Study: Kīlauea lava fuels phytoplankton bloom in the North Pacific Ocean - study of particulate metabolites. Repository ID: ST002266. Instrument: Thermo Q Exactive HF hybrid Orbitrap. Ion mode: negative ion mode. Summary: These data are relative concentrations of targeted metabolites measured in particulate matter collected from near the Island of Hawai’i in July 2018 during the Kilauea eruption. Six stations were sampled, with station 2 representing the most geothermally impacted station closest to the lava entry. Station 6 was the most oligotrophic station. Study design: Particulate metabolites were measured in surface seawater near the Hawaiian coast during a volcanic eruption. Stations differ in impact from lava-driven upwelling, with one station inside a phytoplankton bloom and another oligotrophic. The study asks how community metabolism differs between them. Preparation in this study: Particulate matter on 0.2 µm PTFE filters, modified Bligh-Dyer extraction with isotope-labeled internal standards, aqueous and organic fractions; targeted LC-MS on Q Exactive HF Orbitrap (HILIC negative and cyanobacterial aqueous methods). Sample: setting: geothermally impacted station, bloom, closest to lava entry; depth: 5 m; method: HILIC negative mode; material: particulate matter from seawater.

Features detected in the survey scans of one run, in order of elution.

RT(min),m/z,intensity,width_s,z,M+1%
18.51,60.9475,1.6e5,18,-,-
18.51,138.9135,6.5e4,9,-,-
18.53,108.9364,7.8e4,9,-,-
18.53,212.8723,6.3e4,19,-,-
18.56,250.9226,9.2e4,7,-,-
18.56,96.9763,6.4e4,7,-,-
18.59,155.9996,1.3e5,13,-,-
18.59,61.0361,1.1e5,16,-,-
18.60,61.0093,8.5e4,6,-,-
18.62,60.9741,1.1e5,25,-,-
18.62,61.0105,9.6e4,6,-,-
18.62,228.9271,8.0e4,9,-,-
18.63,199.1699,6.5e4,11,-,-
18.65,98.9657,1.2e5,105,-,-
18.65,162.9761,6.3e4,6,-,-
18.67,135.9817,7.1e4,10,-,-
18.68,134.9597,7.6e4,29,-,-
18.71,61.1146,3.4e5,9,-,-
18.71,234.9473,9.0e4,11,-,-
18.71,250.9631,6.2e4,9,-,-
18.74,214.8324,1.2e5,36,-,-
18.76,116.9334,2.4e5,194,-,-
18.76,171.1384,1.1e5,28,-,-
18.77,117.0182,9.2e4,8,-,-
18.79,161.9793,6.2e4,5,-,-
18.80,125.8991,3.4e5,226,-,-
18.80,61.0170,2.0e5,14,-,-
18.82,228.0700,1.0e5,43,-,-
18.82,193.9728,4.7e4,10,-,-
18.84,98.0236,1.2e5,8,-,-
18.85,60.9475,2.0e5,23,-,-
18.85,560.8758,7.5e4,10,-,-
18.87,91.0290,2.8e5,8,-,-
18.87,65.0132,2.6e5,13,-,-
18.87,136.0506,2.2e5,6,-,-
18.87,82.0286,1.4e5,18,-,-
18.87,148.0508,1.4e5,16,-,-
18.87,134.0350,1.2e5,12,-,-
18.87,120.0557,1.2e5,21,-,-
18.87,105.0447,8.8e4,6,-,-
18.87,95.0239,8.3e4,14,-,-
18.88,60.8694,3.1e5,15,-,-
18.91,118.9411,1.7e5,10,-,-
18.91,94.9559,7.0e4,6,-,-
18.93,158.9246,1.8e5,13,-,-
18.93,78.9579,1.0e5,13,-,-
18.93,148.1123,6.8e4,6,-,-
18.94,155.9996,1.4e5,34,-,-
18.94,68.0129,1.3e5,6,-,-
18.94,227.7339,8.6e4,6,-,-
18.96,145.0510,1.1e5,6,-,-
18.96,263.9120,8.4e4,10,-,-
18.97,363.3710,7.6e4,8,-,-
18.97,130.0401,6.7e4,8,-,-
18.99,171.1382,7.3e4,8,-,-
19.00,211.2816,6.3e4,9,-,-
19.02,61.0087,1.4e5,23,-,-
19.02,212.8725,6.6e4,9,-,-
19.02,84.0079,5.7e4,16,-,-
19.04,227.7303,1.4e5,47,-,-
19.07,161.9793,8.1e4,10,-,-
19.07,134.9598,8.0e4,6,-,-
19.08,61.0050,1.2e5,5,-,-
19.08,121.0509,1.0e5,10,-,-
19.08,250.9223,9.6e4,6,-,-
19.08,362.8708,6.8e4,8,-,-
19.08,139.9372,5.9e4,5,-,-
19.10,228.0700,1.3e5,40,-,-
19.10,61.0093,9.0e4,6,-,-
19.13,118.9652,2.3e5,91,-,-
19.13,103.9884,1.6e5,15,-,-
19.13,117.0181,6.9e4,11,-,-
19.13,112.9845,6.7e4,20,-,-
19.14,61.1146,3.2e5,6,-,-
19.14,60.8694,3.0e5,14,-,-
19.14,115.0754,2.5e5,358,-,-
19.14,60.9567,2.0e5,69,-,-
19.14,133.0173,6.9e4,13,-,-
19.16,86.0236,8.8e4,9,-,-
19.17,114.9351,3.5e5,8,-,-
19.17,258.9113,9.6e4,16,-,-
19.17,348.9133,8.3e4,7,-,-
19.17,89.0232,8.1e4,5,-,-
19.17,270.0660,7.5e4,27,-,-
19.19,109.9409,1.1e5,33,-,-
19.22,61.1146,3.1e5,13,-,-
19.22,87.0076,8.4e4,30,-,-
19.22,363.8710,6.7e4,4,-,-
19.24,212.8344,9.6e4,81,-,-
19.25,61.0022,2.8e5,8,-,-
19.25,61.0271,1.9e5,26,-,-
19.27,61.0169,1.7e5,24,-,-
19.27,61.0270,1.6e5,30,-,-
19.28,60.9668,1.3e5,24,-,-
19.28,199.1699,7.7e4,10,-,-
19.30,150.0664,1.6e5,8,-,-
19.30,61.0039,9.0e4,11,-,-
19.30,350.8677,6.9e4,7,-,-
19.34,91.0290,2.9e5,7,-,-
19.34,82.0286,2.0e5,11,-,-
19.34,90.0086,1.2e5,9,-,-
19.34,118.0401,1.2e5,12,-,-
19.34,95.0239,1.2e5,14,-,-
19.34,130.0401,1.1e5,14,-,-
19.34,121.0396,1.0e5,6,-,-
19.34,171.0669,1.0e5,19,-,-
19.34,237.1245,9.6e4,14,-,-
19.34,96.0080,7.9e4,10,-,-
19.36,140.9647,9.7e4,73,-,-
19.36,224.8776,6.7e4,12,-,-
19.37,132.0557,3.8e5,13,-,-
19.37,131.0353,2.3e5,6,-,-
19.37,122.0349,2.2e5,4,-,-
19.37,121.0509,1.9e5,9,-,-
19.37,148.0508,1.8e5,14,-,-
19.37,134.0350,1.7e5,9,-,-
19.37,163.0618,1.6e5,6,-,-
19.37,107.0240,1.5e5,17,-,-
19.37,157.0512,1.4e5,9,-,-
19.37,81.0446,1.4e5,26,-,-
19.39,250.9222,7.9e4,6,-,-
19.42,61.0093,9.3e4,12,-,-
19.42,218.9697,6.6e4,6,-,-
19.42,266.9407,5.0e4,6,-,-
19.45,326.8755,7.1e4,6,-,-
19.47,145.0511,2.6e5,19,-,-
19.47,91.0290,2.2e5,4,-,-
19.47,172.9761,6.9e4,13,-,-
19.48,283.6296,8.3e4,103,-,-
19.50,321.8856,5.3e4,6,-,-
19.51,213.0737,2.3e5,6,-,-
19.51,60.9738,1.1e5,6,-,-
19.51,134.9596,9.1e4,25,-,-
19.53,61.0359,1.6e5,42,-,-
19.53,98.9658,9.6e4,24,-,-
19.54,104.9852,1.6e5,30,-,-
19.56,114.9351,3.7e5,4,-,-
19.57,190.9182,1.3e5,178,-,-
19.57,227.7322,1.2e5,16,-,-
19.57,178.9148,1.1e5,10,-,-
19.57,171.1383,9.8e4,17,-,-
19.59,61.0096,1.1e5,9,-,-
19.61,61.0271,2.2e5,16,-,-
19.61,327.8745,6.2e4,11,-,-
19.62,68.0129,2.3e5,6,-,-
19.65,161.9793,8.2e4,18,-,-
19.67,114.9352,3.8e5,16,-,-
19.67,318.8585,1.1e5,12,-,-
19.67,560.8767,1.1e5,23,-,-
19.67,60.9742,1.0e5,10,-,-
19.67,218.9696,7.3e4,7,-,-
19.67,311.3994,5.2e4,7,-,-
19.67,138.9134,5.2e4,14,-,-
19.68,270.0660,8.2e4,10,-,-
19.71,227.7287,1.3e5,20,-,-
19.71,214.8326,1.2e5,41,-,-
19.73,213.0737,2.5e5,7,-,-
19.73,60.9570,1.6e5,10,-,-
19.76,60.9566,2.0e5,67,-,-
19.76,133.0173,8.9e4,9,-,-
19.77,60.9667,1.6e5,29,-,-
19.77,61.0274,1.3e5,7,-,-
19.77,138.0188,8.9e4,26,-,-
19.81,122.0349,1.9e5,6,-,-
19.81,136.0506,1.6e5,6,-,-
19.81,82.0286,1.5e5,6,-,-
19.81,218.9697,8.7e4,6,-,-
19.82,135.9817,7.3e4,26,-,-
19.85,149.9619,1.7e5,30,-,-
19.85,184.9374,1.4e5,11,-,-
19.85,155.9995,1.2e5,11,-,-
19.87,312.8972,6.5e4,7,-,-
19.91,60.8694,3.8e5,42,-,-
19.91,130.0401,9.6e4,16,-,-
19.93,305.8968,9.4e4,6,-,-
19.94,91.0290,3.4e5,12,-,-
19.94,68.0129,3.0e5,7,-,-
19.94,131.0354,2.8e5,9,-,-
19.94,136.0507,2.7e5,7,-,-
19.94,92.0243,2.7e5,7,-,-
19.94,348.8700,2.3e5,157,-,-
19.94,163.0618,2.1e5,9,-,-
19.94,134.0350,2.0e5,8,-,-
19.94,81.0446,1.7e5,13,-,-
19.94,157.0512,1.6e5,6,-,-
19.94,105.0447,1.5e5,16,-,-
19.94,171.0668,1.4e5,9,-,-
19.94,118.0401,1.3e5,16,-,-
19.94,129.0546,7.9e4,19,-,-
19.94,234.9473,6.7e4,13,-,-
19.96,227.7330,8.8e4,9,-,-
19.96,134.9597,8.1e4,19,-,-
19.97,363.8713,6.1e4,6,-,-
19.97,224.8775,4.7e4,9,-,-
19.99,60.9475,2.1e5,15,-,-
19.99,61.0359,1.8e5,17,-,-
19.99,87.0076,8.7e4,22,-,-
20.01,237.1246,9.2e4,53,-,-
20.01,171.1383,8.6e4,32,-,-
20.07,161.9793,8.4e4,11,-,-
20.08,61.0050,1.4e5,13,-,-
20.08,60.9739,1.3e5,15,-,-
20.08,89.0232,8.8e4,16,-,-
20.08,348.8815,6.6e4,10,-,-
20.10,213.0737,2.7e5,11,-,-
20.11,60.8694,3.5e5,4,-,-
20.11,162.9761,8.7e4,42,-,-
20.13,132.0558,3.2e5,5,-,-
20.13,91.0290,3.2e5,5,-,-
20.13,82.0287,2.4e5,5,-,-
20.13,121.0510,2.2e5,10,-,-
20.13,120.0557,1.8e5,10,-,-
20.13,81.0446,1.5e5,9,-,-
20.13,133.0510,1.4e5,12,-,-
20.13,123.0553,1.4e5,16,-,-
20.13,171.0669,1.1e5,19,-,-
20.16,191.9752,1.8e5,279,-,-
20.16,249.9705,9.5e4,46,-,-
20.16,133.0173,6.9e4,13,-,-
20.16,234.9472,6.5e4,6,-,-
20.17,61.1146,3.4e5,7,-,-
20.19,176.9562,2.1e5,153,-,-
20.21,227.7318,1.2e5,23,-,-
20.21,165.0187,8.6e4,6,-,-
20.21,117.0183,6.4e4,13,-,-
20.22,155.9996,9.5e4,9,-,-
20.24,130.9827,1.4e5,71,-,-
20.24,162.9761,8.6e4,25,-,-
20.27,218.9697,7.9e4,21,-,-
20.30,174.9405,1.5e5,51,-,-
20.30,141.0006,1.4e5,59,-,-
20.30,258.9112,8.2e4,10,-,-
20.30,211.2816,6.0e4,8,-,-
20.31,92.0243,2.1e5,17,-,-
20.31,65.0132,2.1e5,10,-,-
20.31,148.0508,1.8e5,32,-,-
20.31,136.0507,1.7e5,7,-,-
20.31,163.0618,1.3e5,30,-,-
20.31,105.0447,1.3e5,17,-,-
20.31,111.0189,1.2e5,7,-,-
20.31,81.0446,1.2e5,20,-,-
20.31,107.0240,1.2e5,9,-,-
20.31,98.0236,1.1e5,17,-,-
20.31,130.0401,1.1e5,9,-,-
20.31,60.9667,1.1e5,10,-,-
20.31,117.9276,9.4e4,65,-,-
20.31,134.9598,8.9e4,12,-,-
20.31,165.0187,7.6e4,8,-,-
20.31,84.0079,6.2e4,10,-,-
20.33,129.0547,6.2e4,6,-,-
20.34,82.0286,1.6e5,18,-,-
20.34,107.9331,1.2e5,72,-,-
20.34,87.0076,9.3e4,36,-,-
20.34,95.0239,8.3e4,18,-,-
20.36,60.8694,3.4e5,9,-,-
20.36,61.0097,9.2e4,12,-,-
20.37,214.0806,2.3e5,89,-,-
20.37,60.9791,1.1e5,13,-,-
20.37,86.0236,7.7e4,9,-,-
20.37,138.0188,6.3e4,10,-,-
20.39,122.0349,7.0e4,4,-,-
20.41,61.0269,1.9e5,16,-,-
20.41,250.9226,9.4e4,10,-,-
20.41,270.0661,6.5e4,26,-,-
20.42,60.9670,1.3e5,29,-,-
20.44,214.0813,2.2e5,7,-,-
20.45,60.9570,1.8e5,18,-,-
20.45,172.9761,7.5e4,12,-,-
20.47,326.8758,8.6e4,6,-,-
20.47,350.8680,6.3e4,6,-,-
20.48,346.8722,2.8e5,141,-,-
20.48,189.0778,7.3e4,12,-,-
20.48,162.0665,6.0e4,9,-,-
20.51,60.8694,3.4e5,7,-,-
20.51,68.0129,2.6e5,6,-,-
20.51,61.0271,2.2e5,11,-,-
20.51,136.0507,1.5e5,5,-,-
20.51,155.9996,1.4e5,11,-,-
20.51,122.0350,1.1e5,4,-,-
20.51,86.0236,6.2e4,6,-,-
20.53,61.0093,8.5e4,5,-,-
20.54,89.0232,9.1e4,28,-,-
20.56,60.8694,3.7e5,23,-,-
20.56,95.9791,9.4e4,31,-,-
20.57,560.8771,7.3e4,11,-,-
20.57,250.9232,6.9e4,14,-,-
20.65,120.0557,1.3e5,13,-,-
20.67,164.9387,1.5e5,89,-,-
20.68,61.0025,1.8e5,11,-,-
20.70,129.0547,8.8e4,9,-,-
20.70,86.0236,7.5e4,21,-,-
20.70,138.9135,7.2e4,16,-,-
20.70,224.8775,6.1e4,6,-,-
20.71,145.0511,2.7e5,6,-,-
20.71,156.9424,5.7e4,10,-,-
20.73,134.0350,1.3e5,24,-,-
20.74,212.8344,1.1e5,59,-,-
20.76,213.0737,2.2e5,18,-,-
20.76,227.7283,1.3e5,13,-,-
20.76,139.9372,1.0e5,6,-,-
20.78,81.0446,8.9e4,15,-,-
20.78,112.9846,6.6e4,18,-,-
20.79,60.8706,2.5e5,6,-,-
20.79,61.0090,7.9e4,15,-,-
20.79,312.8975,6.2e4,6,-,-
20.79,195.9470,6.0e4,15,-,-
20.81,135.9817,8.8e4,27,-,-
20.82,271.9010,8.4e4,22,-,-
20.82,96.0079,5.5e4,6,-,-
20.84,155.9996,1.2e5,19,-,-
20.84,117.0397,9.8e4,32,-,-
20.91,105.9349,2.6e5,177,-,-
20.91,60.9670,1.1e5,11,-,-
20.91,348.8813,6.9e4,7,-,-
20.93,61.0098,1.2e5,28,-,-
20.93,95.9790,8.4e4,50,-,-
20.93,270.0661,7.8e4,5,-,-
20.95,208.9496,1.5e5,8,-,-
20.95,87.0076,7.5e4,8,-,-
20.96,60.9474,2.0e5,26,-,-
20.96,60.9570,1.7e5,11,-,-
20.96,107.9330,1.2e5,20,-,-
20.96,237.1249,7.2e4,5,-,-
20.98,212.8344,9.6e4,10,-,-
20.98,328.9057,5.1e4,7,-,-
20.99,350.8677,6.4e4,11,-,-
21.01,218.9697,6.2e4,7,-,-
21.02,94.9631,1.4e5,147,-,-
21.02,212.8725,5.5e4,12,-,-
21.04,118.9652,2.8e5,43,-,-
21.04,214.8325,1.1e5,83,-,-
21.04,134.9597,7.7e4,15,-,-
21.04,133.0174,5.5e4,7,-,-
21.05,162.9761,1.1e5,28,-,-
21.05,228.0700,1.1e5,37,-,-
21.05,234.9474,1.0e5,6,-,-
21.05,161.9793,9.1e4,23,-,-
21.05,112.9846,8.9e4,20,-,-
21.08,60.9744,1.0e5,15,-,-
21.08,313.3975,5.8e4,6,-,-
21.13,122.0349,2.5e5,8,-,-
21.13,60.9665,1.3e5,20,-,-
21.13,124.0507,1.3e5,6,-,-
21.13,237.1248,7.4e4,10,-,-
21.15,114.9352,3.8e5,25,-,-
21.15,355.8710,6.8e4,7,-,-
21.16,171.1384,9.5e4,46,-,-
21.16,86.0236,9.2e4,6,-,-
21.16,107.0434,8.6e4,6,-,-
21.18,222.9298,1.7e5,214,-,-
21.18,246.9779,1.6e5,15,-,-
21.19,156.9424,9.5e4,14,-,-
21.19,133.0510,9.4e4,7,-,-
21.19,63.9995,9.3e4,8,-,-
21.19,212.8344,8.4e4,10,-,-
21.19,195.9472,7.2e4,7,-,-
21.21,145.0511,3.3e5,10,-,-
21.21,131.0353,2.6e5,20,-,-
21.21,91.0290,2.5e5,9,-,-
21.21,118.0400,1.7e5,9,-,-
21.21,121.0397,1.3e5,9,-,-
21.21,157.0511,1.3e5,7,-,-
21.21,125.0346,1.2e5,18,-,-
21.21,167.0203,1.1e5,14,-,-
21.21,93.0083,9.9e4,15,-,-
21.21,234.9474,7.5e4,7,-,-
21.21,133.0399,6.1e4,7,-,-
21.22,61.0019,2.3e5,6,-,-
21.22,149.0461,7.9e4,8,-,-
21.24,199.1700,6.5e4,18,-,-
21.25,60.9475,2.0e5,10,-,-
21.25,61.0360,1.7e5,10,-,-
21.25,326.8753,6.4e4,8,-,-
21.27,125.8993,3.0e5,18,-,-
21.27,190.9183,1.3e5,22,-,-
21.28,90.0086,1.6e5,12,-,-
21.28,60.9789,9.8e4,15,-,-
21.28,87.0076,7.2e4,19,-,-
21.30,160.9785,2.7e5,92,-,-
21.30,133.0510,1.3e5,8,-,-
21.30,311.8975,1.0e5,12,-,-
21.30,111.0189,1.0e5,13,-,-
21.30,283.6295,8.8e4,15,-,-
21.30,157.0116,7.3e4,22,-,-
21.31,263.9120,7.4e4,10,-,-
21.31,96.9763,5.6e4,9,-,-
21.33,60.9668,1.3e5,12,-,-
21.33,165.0186,6.4e4,8,-,-
21.35,61.1146,3.8e5,15,-,-
21.35,65.0132,3.8e5,12,-,-
21.35,121.0509,2.1e5,8,-,-
21.35,159.0668,9.9e4,7,-,-
21.36,213.0737,2.8e5,6,-,-
21.36,92.0494,1.9e5,37,-,-
21.36,162.9761,9.8e4,13,-,-
21.36,194.9054,6.6e4,11,-,-
21.39,104.9852,1.7e5,25,-,-
21.39,207.9531,1.4e5,50,-,-
21.39,99.9247,6.0e4,10,-,-
21.41,92.0243,2.5e5,11,-,-
